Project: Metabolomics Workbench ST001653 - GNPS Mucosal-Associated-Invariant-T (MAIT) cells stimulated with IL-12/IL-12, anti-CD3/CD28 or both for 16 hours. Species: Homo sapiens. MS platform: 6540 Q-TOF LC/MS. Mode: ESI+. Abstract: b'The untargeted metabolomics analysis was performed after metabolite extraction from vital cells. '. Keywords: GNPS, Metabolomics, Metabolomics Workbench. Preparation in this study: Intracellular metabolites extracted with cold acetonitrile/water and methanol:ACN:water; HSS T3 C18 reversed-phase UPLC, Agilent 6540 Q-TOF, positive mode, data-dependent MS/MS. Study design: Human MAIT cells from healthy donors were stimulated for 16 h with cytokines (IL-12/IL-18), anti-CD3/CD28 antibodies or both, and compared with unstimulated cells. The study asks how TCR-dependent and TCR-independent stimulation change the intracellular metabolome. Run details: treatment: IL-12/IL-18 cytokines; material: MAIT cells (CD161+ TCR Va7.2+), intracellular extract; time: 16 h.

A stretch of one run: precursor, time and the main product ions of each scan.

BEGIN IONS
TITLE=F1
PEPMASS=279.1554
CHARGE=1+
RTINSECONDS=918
69.0688 62
81.0871 10
110.1025 62
119.0478 44
123.0434 64
135.0371 39
155.1162 98
155.8649 49
159.1178 40
163.0687 100
167.0340 83
167.1685 15
199.1603 13
203.1027 59
218.1834 35
219.0987 32
219.8558 14
221.1116 29
221.1318 13
279.1589 63
END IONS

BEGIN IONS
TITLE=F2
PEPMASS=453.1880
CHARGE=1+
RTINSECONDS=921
89.0583 18
100.9909 14
138.0071 11
163.0738 13
170.8455 5
220.8689 8
221.1810 3
225.1046 11
237.1048 17
238.0453 4
250.1523 21
255.1717 8
263.0827 10
267.1129 5
280.2734 3
281.1346 16
314.1729 8
338.1616 5
344.8690 4
365.2350 5
366.7061 7
369.1901 10
387.8302 14
391.3780 6
422.2580 16
423.2278 12
424.2315 14
453.1876 100
END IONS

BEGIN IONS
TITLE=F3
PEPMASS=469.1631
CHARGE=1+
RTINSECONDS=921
68.8780 12
109.0245 60
124.0516 21
125.0942 64
135.0016 55
150.0988 82
177.1091 13
213.1547 58
214.1225 40
225.1111 8
248.1668 20
265.9602 63
283.1145 41
332.1498 63
337.1569 100
337.3782 10
341.1522 32
345.3150 20
346.0899 38
351.0770 13
365.7827 32
370.1419 66
372.1564 42
372.1893 12
426.2309 25
438.3144 47
451.3204 14
453.9923 42
END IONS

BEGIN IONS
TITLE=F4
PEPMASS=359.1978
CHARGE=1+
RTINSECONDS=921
62.9848 34
91.0529 37
91.0909 3
93.9375 11
128.8913 27
136.9208 25
175.0872 8
175.8612 6
195.0644 8
211.0211 43
211.0719 4
217.1046 8
231.0285 7
239.1306 36
239.1823 3
239.2014 2
250.0927 9
251.1178 6
274.8409 18
301.8398 7
302.0509 4
303.7761 5
318.9761 4
321.6766 11
329.1332 5
343.1886 23
343.2429 2
359.1992 100
END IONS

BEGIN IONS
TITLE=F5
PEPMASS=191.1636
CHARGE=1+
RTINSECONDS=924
60.0519 73
66.0176 100
66.0491 4
85.0632 43
85.0855 6
110.0115 10
110.9746 56
135.1125 53
135.1372 9
143.0047 55
151.1660 15
END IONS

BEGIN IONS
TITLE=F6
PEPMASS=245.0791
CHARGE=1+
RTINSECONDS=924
68.9808 12
68.9906 6
84.9600 19
96.9389 74
96.9658 8
113.9058 45
113.9261 9
129.0935 39
129.1397 4
141.0857 3
176.1121 100
176.1704 5
183.0557 25
184.2016 16
184.2174 5
185.2095 17
189.0423 38
202.0671 37
202.1120 5
215.0865 31
228.2246 36
END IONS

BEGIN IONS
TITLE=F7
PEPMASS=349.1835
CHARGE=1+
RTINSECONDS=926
90.9765 9
90.9865 3
110.0669 11
110.0889 1
137.0961 23
137.1342 2
140.0803 6
157.9650 3
185.0769 22
185.1196 2
207.1387 8
226.9029 7
227.1111 2
236.8820 11
251.1250 23
271.0832 4
282.7980 2
291.1534 14
293.1382 11
309.3865 6
310.2866 3
317.1664 4
319.1058 2
319.1510 16
319.8327 2
331.1858 26
345.9229 4
349.1830 100
END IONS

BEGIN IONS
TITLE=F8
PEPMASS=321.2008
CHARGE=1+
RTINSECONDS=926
82.9427 17
85.0652 10
90.9735 5
94.9921 18
136.0717 35
146.1230 4
146.9977 32
155.0667 100
155.1241 4
155.1529 4
208.9308 27
221.2462 17
230.8272 4
233.0705 26
233.0853 11
236.0509 29
277.0913 91
285.3149 11
293.2274 12
END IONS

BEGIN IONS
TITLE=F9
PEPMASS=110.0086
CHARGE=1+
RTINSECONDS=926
66.0155 12
66.0411 100
68.9428 19
68.9813 96
69.0048 10
69.0252 3
END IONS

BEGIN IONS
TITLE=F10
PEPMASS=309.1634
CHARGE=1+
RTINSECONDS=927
79.0537 100
79.0762 12
79.0921 8
81.0750 44
207.0948 50
207.1193 11
207.2513 6
227.2849 14
227.9138 15
232.1142 5
232.1348 3
236.7693 12
257.0529 5
309.1611 22
END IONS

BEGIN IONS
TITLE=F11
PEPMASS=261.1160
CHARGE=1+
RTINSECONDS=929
64.9753 50
88.0389 56
95.0057 37
96.9585 9
126.9984 58
127.0452 4
156.8876 100
156.9460 4
165.8531 4
196.9511 51
202.9117 89
231.7698 26
252.0338 74
END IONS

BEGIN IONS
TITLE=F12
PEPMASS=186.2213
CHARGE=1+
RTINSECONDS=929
74.0954 21
79.0040 2
96.9598 5
98.9849 17
99.9643 28
100.1087 4
100.9556 9
110.9772 2
119.0840 6
127.8643 9
127.9679 3
128.1466 11
144.0783 9
186.2189 100
END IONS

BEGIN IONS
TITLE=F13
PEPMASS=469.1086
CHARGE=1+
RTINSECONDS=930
88.9778 21
128.9521 9
144.9215 27
201.1382 6
227.1162 7
227.9532 25
237.0764 34
245.1784 6
246.2821 5
251.1194 6
280.8867 32
314.1596 21
334.9123 7
337.1634 30
363.8249 14
381.1777 24
390.2896 17
403.1266 24
406.7654 27
411.1981 20
414.0198 10
414.0456 8
422.9403 7
429.0255 5
439.8203 8
451.2253 9
451.2973 5
469.1060 100
END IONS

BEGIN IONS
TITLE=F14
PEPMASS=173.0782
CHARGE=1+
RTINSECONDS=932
67.0540 47
67.0908 3
86.9525 18
92.9007 36
92.9315 5
96.9594 21
97.9704 45
97.9908 37
98.0169 6
120.0816 20
132.8989 2
144.8522 13
145.0721 8
146.0840 100
146.1359 11
160.0980 25
END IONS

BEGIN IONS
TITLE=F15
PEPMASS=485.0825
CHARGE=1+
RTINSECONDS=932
202.9620 16
220.9310 100
220.9881 3
221.0077 2
252.8977 73
280.8927 59
288.2230 13
288.9183 58
295.0952 76
295.1609 4
321.1235 16
321.1600 3
339.0533 5
350.0124 59
350.0899 64
350.1304 8
350.8909 22
352.2810 9
369.8170 8
379.9023 10
380.4267 53
390.7941 48
411.4865 3
412.7931 8
434.2864 11
438.8373 13
439.1934 14
455.4171 7
END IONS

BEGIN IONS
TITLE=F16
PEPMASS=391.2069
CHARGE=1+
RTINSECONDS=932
129.9918 11
147.1158 38
147.1572 3
186.9099 6
235.0896 9
235.1555 3
277.9701 30
278.0053 5
279.1158 4
304.1227 10
307.9081 27
307.9438 7
310.3126 9
332.2396 3
339.1877 2
351.1977 21
351.2415 3
357.1281 9
357.8535 13
359.7032 16
361.1945 59
361.2776 2
374.8801 17
375.1718 7
375.7969 2
391.2066 100
END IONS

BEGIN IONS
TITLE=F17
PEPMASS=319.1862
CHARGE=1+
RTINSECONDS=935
87.0432 31
136.0619 29
136.1226 13
140.0131 33
141.0179 31
159.0776 13
159.1045 58
168.9862 15
188.9154 100
188.9736 12
189.0927 41
204.9066 33
206.0699 27
214.8843 77
216.0668 87
231.7641 18
234.8929 16
238.0462 27
239.9624 79
250.0211 94
252.1852 8
255.1722 16
260.8780 33
273.1090 16
273.9096 9
278.0557 90
282.8806 16
319.1825 88
END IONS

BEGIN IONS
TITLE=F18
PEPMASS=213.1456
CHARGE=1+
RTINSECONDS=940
60.0795 2
74.0963 5
77.0385 100
77.0766 3
78.0411 7
85.9445 3
102.0609 4
131.9408 2
140.9999 15
END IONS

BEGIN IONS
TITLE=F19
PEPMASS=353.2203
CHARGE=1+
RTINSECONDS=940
85.0390 33
91.0498 20
95.0085 43
123.0423 88
139.0361 14
148.9533 23
170.9245 40
181.0814 49
194.0962 16
198.9326 42
204.9040 94
204.9459 10
210.0835 17
211.8804 47
211.9634 13
250.1503 14
251.0955 36
252.9512 35
265.1458 24
265.9253 42
278.9437 38
288.1514 56
301.2889 9
307.1207 46
321.1993 78
322.2128 50
335.1783 46
353.2255 100
END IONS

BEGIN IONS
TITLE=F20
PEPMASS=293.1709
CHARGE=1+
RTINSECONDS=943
90.9772 56
91.0262 3
91.0393 2
122.0071 12
125.0936 29
125.1269 3
133.0964 11
147.0692 19
160.1328 14
180.9873 32
181.0808 19
205.1554 6
225.1052 28
225.1238 10
231.7376 2
237.7823 7
261.1431 29
275.1546 18
276.2286 11
293.1711 100
END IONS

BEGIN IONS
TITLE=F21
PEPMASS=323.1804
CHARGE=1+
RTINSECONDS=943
86.0940 41
91.0530 100
91.0927 7
95.0478 56
97.9622 7
100.9873 17
109.0637 28
120.0016 29
137.0540 16
146.8161 4
156.0346 31
156.0477 36
156.0997 3
189.0405 9
198.8618 14
207.1347 59
207.1925 3
237.1090 15
246.8925 30
249.1060 49
250.9058 19
255.2091 6
261.1461 20
265.9285 15
266.1113 3
273.2536 5
293.1648 20
307.1863 18
END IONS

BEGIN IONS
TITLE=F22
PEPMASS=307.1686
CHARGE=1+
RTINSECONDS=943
61.8897 6
88.0766 40
90.9755 100
91.0163 5
107.0737 36
118.8866 5
124.0416 23
124.0667 4
222.1002 24
233.0053 13
252.1873 3
266.1585 20
266.1903 4
279.1502 33
291.1520 3
292.1141 2
END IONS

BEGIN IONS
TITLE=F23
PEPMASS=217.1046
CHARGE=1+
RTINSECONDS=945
79.0510 15
80.9477 54
137.0374 4
137.9643 40
143.0410 98
143.1106 4
145.0977 44
199.8376 42
217.1041 100
END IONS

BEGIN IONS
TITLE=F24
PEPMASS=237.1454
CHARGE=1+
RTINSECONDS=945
84.9579 99
84.9980 7
86.0216 12
89.0595 100
89.1031 4
134.0322 40
164.0831 53
END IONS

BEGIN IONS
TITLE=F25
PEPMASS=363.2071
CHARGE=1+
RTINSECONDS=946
61.9751 25
80.9464 29
81.0282 3
90.9765 100
152.0555 59
152.1085 4
158.9636 23
172.9852 7
204.8956 12
207.1011 47
207.1383 7
207.1610 3
219.1372 52
219.1796 7
227.2473 6
248.8811 17
251.1230 44
265.1288 11
285.3448 2
286.8532 11
287.1549 9
287.1820 2
315.2720 11
319.1803 44
319.2563 4
321.2090 46
321.2859 3
323.2275 35
END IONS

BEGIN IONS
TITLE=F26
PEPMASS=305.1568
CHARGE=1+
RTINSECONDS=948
60.0814 26
80.9455 23
80.9706 2
90.9742 17
127.0689 6
145.0656 35
159.8725 17
161.1306 40
161.1950 2
165.8889 6
222.1577 22
233.2387 2
259.1038 30
259.1652 2
259.1958 1
262.1332 32
262.1990 2
264.2014 19
264.2361 3
271.2968 1
288.7213 7
305.1583 100
END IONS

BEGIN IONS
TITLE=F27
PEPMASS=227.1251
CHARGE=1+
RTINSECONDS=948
83.0858 40
86.0581 12
90.9764 100
105.9766 10
114.9694 18
115.1180 10
154.0439 11
161.0633 15
197.0942 15
END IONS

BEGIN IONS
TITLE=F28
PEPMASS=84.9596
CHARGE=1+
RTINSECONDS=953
65.2493 100
84.9604 13
END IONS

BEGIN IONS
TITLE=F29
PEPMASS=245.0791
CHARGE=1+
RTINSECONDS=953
63.9010 5
72.0818 82
110.9781 63
111.0799 42
125.0678 100
125.1088 6
154.9328 38
169.0451 18
169.0585 9
169.0947 5
172.0839 25
186.9138 35
END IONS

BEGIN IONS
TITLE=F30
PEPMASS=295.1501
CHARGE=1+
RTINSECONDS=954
90.9752 75
91.1210 3
95.0590 100
95.1007 7
95.1175 3
177.7857 3
178.0841 58
221.1499 3
232.1449 24
236.1917 9
250.8160 39
264.3302 10
295.1490 12
END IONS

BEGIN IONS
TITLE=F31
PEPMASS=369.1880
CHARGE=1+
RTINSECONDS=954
61.9090 31
71.0863 44
77.9647 13
80.9473 51
89.0573 44
96.9192 22
115.0056 46
133.9310 57
168.1365 71
205.0639 73
205.1015 10
232.1140 42
237.2819 10
251.7649 10
255.1539 10
255.8186 18
265.9108 44
282.0900 11
289.9830 12
295.1455 28
298.8849 30
310.7675 100
311.1230 25
312.2876 9
351.2367 17
352.3193 43
353.2361 54
369.1829 60
END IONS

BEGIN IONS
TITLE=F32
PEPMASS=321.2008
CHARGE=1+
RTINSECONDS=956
80.9460 56
81.0686 73
81.1088 5
119.0858 43
186.8920 32
186.9227 7
208.0699 27
221.9604 4
253.0609 14
264.9230 45
305.1649 6
305.3563 9
321.2042 100
END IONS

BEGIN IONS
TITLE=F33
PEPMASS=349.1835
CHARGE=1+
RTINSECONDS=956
74.9799 1
82.9441 11
90.9762 11
91.0166 1
99.0430 22
106.8733 2
118.0841 10
118.1113 1
152.0553 12
219.0914 8
244.9542 12
259.2430 8
261.1405 6
263.1541 10
291.1552 22
293.1267 7
293.9743 1
305.2073 8
305.7525 2
311.1839 3
319.2824 2
319.3044 1
349.1852 100
END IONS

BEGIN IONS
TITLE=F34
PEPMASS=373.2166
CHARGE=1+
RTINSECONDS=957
64.9790 7
90.9760 5
94.9595 5
105.8575 2
136.9184 22
161.9975 10
163.8782 23
163.9196 3
179.0637 5
188.0805 7
188.1090 1
212.0282 15
217.2379 2
217.2589 2
233.9045 3
239.0836 20
239.8226 17
270.8590 9
305.9589 16
314.1963 11
333.8459 3
334.9022 12
335.7302 3
356.1717 12
357.3527 4
373.2177 100
END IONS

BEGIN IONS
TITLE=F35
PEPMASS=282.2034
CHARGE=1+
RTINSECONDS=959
74.0250 50
84.9593 28
99.0793 20
112.0432 13
125.0223 22
145.0986 28
172.8202 6
181.1692 5
196.1061 35
196.1370 4
213.9984 7
231.9177 6
241.1472 10
250.1759 100
250.7715 13
251.1738 7
266.1846 22
END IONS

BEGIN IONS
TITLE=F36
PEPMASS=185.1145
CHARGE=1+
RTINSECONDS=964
74.0972 92
84.9589 78
98.9616 49
99.9350 32
100.9537 53
100.9686 48
104.9502 21
104.9658 5
123.1198 31
123.1663 3
130.1571 100
130.9926 3
133.9075 8
140.0597 4
143.9985 15
172.0942 7
END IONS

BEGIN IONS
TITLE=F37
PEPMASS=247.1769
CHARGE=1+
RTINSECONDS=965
70.0707 42
142.9787 75
143.0107 7
171.1049 30
239.0213 100
239.0824 5
END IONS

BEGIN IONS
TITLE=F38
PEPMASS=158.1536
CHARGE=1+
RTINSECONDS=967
66.9838 62
67.0112 4
70.0641 74
72.9368 66
72.9588 9
72.9843 99
73.0215 4
85.0136 100
85.0511 5
86.9528 40
96.9596 26
102.0929 80
102.1336 3
102.9472 49
104.9308 37
113.9625 80
114.0101 4
116.9760 58
146.0810 2
158.1555 54
END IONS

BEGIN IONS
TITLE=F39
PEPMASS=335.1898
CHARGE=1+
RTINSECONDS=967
95.0855 54
111.1016 10
126.0518 29
126.0825 4
133.0592 94
133.1161 4
141.1653 9
141.8576 9
158.1662 4
161.0936 53
161.9913 13
172.9303 19
203.0802 25
205.0282 100
205.1035 4
226.0941 43
226.1415 3
254.0171 44
254.0603 3
263.1239 53
276.1628 20
279.1557 11
279.2375 26
295.7295 25
317.1761 19
333.3036 6
END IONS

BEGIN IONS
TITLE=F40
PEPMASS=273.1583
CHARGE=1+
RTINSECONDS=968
84.9594 69
84.9913 5
90.9735 23
117.0728 4
122.8694 12
124.0780 80
124.1384 3
140.9165 30
155.0719 39
156.9053 24
214.9175 60
214.9681 6
244.9111 6
261.2418 13
273.1624 100
END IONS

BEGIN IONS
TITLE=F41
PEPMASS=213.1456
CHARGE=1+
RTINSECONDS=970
71.0845 48
80.9464 28
82.9422 37
84.9585 100
85.0052 4
97.9683 14
137.0949 29
140.9176 36
140.9512 4
184.9587 13
END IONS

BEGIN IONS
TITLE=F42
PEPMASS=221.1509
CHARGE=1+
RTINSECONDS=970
87.0442 18
91.0588 13
91.1292 10
122.0580 41
141.9337 82
148.0555 13
164.1035 60
164.1430 4
165.0856 66
165.1191 7
167.1151 100
167.1529 13
167.1686 5
167.8080 27
167.8256 13
177.1275 19
198.9811 6
END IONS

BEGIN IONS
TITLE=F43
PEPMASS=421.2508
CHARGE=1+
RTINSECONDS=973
80.9478 14
90.9764 17
91.0900 8
96.9212 30
136.0473 15
146.9108 8
166.0604 16
177.0882 11
197.9299 5
198.0428 6
273.1341 13
276.1077 5
310.8741 10
319.3463 6
329.0281 6
333.1624 17
335.9215 5
335.9725 6
341.0512 17
342.9732 7
345.2014 11
347.2202 9
359.7816 9
363.8702 23
380.2257 13
393.1299 7
404.0827 12
421.2525 100
END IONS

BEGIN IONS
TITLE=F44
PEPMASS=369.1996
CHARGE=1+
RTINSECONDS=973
66.0073 21
66.0286 3
80.9459 14
91.0524 79
91.0824 8
105.9996 15
106.9493 13
120.9637 30
133.0644 19
139.0144 60
158.0435 16
207.0975 15
207.1238 4
235.0579 9
237.9165 9
246.0300 100
246.0771 9
246.0995 6
250.1129 59
250.1559 5
269.0913 50
288.1868 13
307.8221 42
307.8918 3
315.9448 56
316.0121 4
324.8259 55
340.9831 39
END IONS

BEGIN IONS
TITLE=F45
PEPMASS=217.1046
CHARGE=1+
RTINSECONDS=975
77.0148 100
77.0653 5
80.9471 99
80.9796 5
81.0684 44
82.9457 98
82.9836 6
82.9959 4
83.0867 64
133.8763 12
133.8875 6
136.9313 12
146.0663 20
158.0989 47
158.1320 6
178.1071 20
217.1014 91
END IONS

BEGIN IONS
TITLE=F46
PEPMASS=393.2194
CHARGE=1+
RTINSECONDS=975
78.9803 4
124.1100 32
165.1603 11
174.9999 24
198.1854 19
203.0991 17
223.1084 6
224.8777 4
233.1107 9
234.2347 3
242.9198 16
246.0671 3
254.1385 6
259.1248 19
267.1534 33
272.9497 14
277.1382 34
281.0729 15
307.0416 13
327.1640 20
334.0764 19
348.8517 23
361.2339 5
364.2121 11
375.2090 13
375.2492 3
376.9178 13
393.2234 100
END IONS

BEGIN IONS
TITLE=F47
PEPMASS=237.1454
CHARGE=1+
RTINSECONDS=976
69.0674 58
85.0054 32
93.0289 100
93.0709 6
95.0844 61
95.1239 3
108.9958 13
145.9926 14
162.8762 90
198.2177 44
219.1329 44
224.1280 23
END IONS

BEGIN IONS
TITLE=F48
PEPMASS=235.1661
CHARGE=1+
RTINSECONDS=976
91.0308 100
91.0498 16
100.9324 63
149.9068 17
159.1135 35
165.0165 45
190.1629 63
190.2016 6
210.8703 15
END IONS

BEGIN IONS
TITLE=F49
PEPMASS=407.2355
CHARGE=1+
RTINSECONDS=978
80.9471 16
82.9440 21
90.9759 100
167.0638 21
177.1598 19
198.9937 14
209.0326 20
216.9230 24
237.0492 35
243.0941 27
252.8030 7
256.0476 6
263.1657 11
272.9102 18
274.1813 29
280.9680 7
309.1613 8
352.7184 11
361.2507 12
361.3932 4
363.2097 9
365.1380 11
365.2242 10
377.1876 13
377.2262 45
377.6624 8
389.1896 30
407.2344 32
END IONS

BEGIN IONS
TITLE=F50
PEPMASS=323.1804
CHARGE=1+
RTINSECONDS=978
86.0946 85
137.1308 17
175.1167 67
175.1744 5
184.1315 19
221.8871 17
232.9105 25
232.9494 3
233.0706 42
233.1127 4
233.1591 4
237.2838 9
241.0990 29
265.0657 23
265.1969 4
266.2302 9
277.0932 42
277.1312 3
293.1693 29
294.7730 5
321.0493 14
323.1845 100
END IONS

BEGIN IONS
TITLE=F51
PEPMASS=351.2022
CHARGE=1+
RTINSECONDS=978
80.9480 29
85.0826 87
85.1220 4
88.0740 68
90.9767 100
101.0580 87
140.1421 15
202.9045 7
205.1127 28
220.0998 37
221.1521 20
223.2115 12
266.8765 70
293.1421 67
298.9993 19
299.2092 19
299.2270 9
317.1963 53
322.1957 9
323.8278 16
END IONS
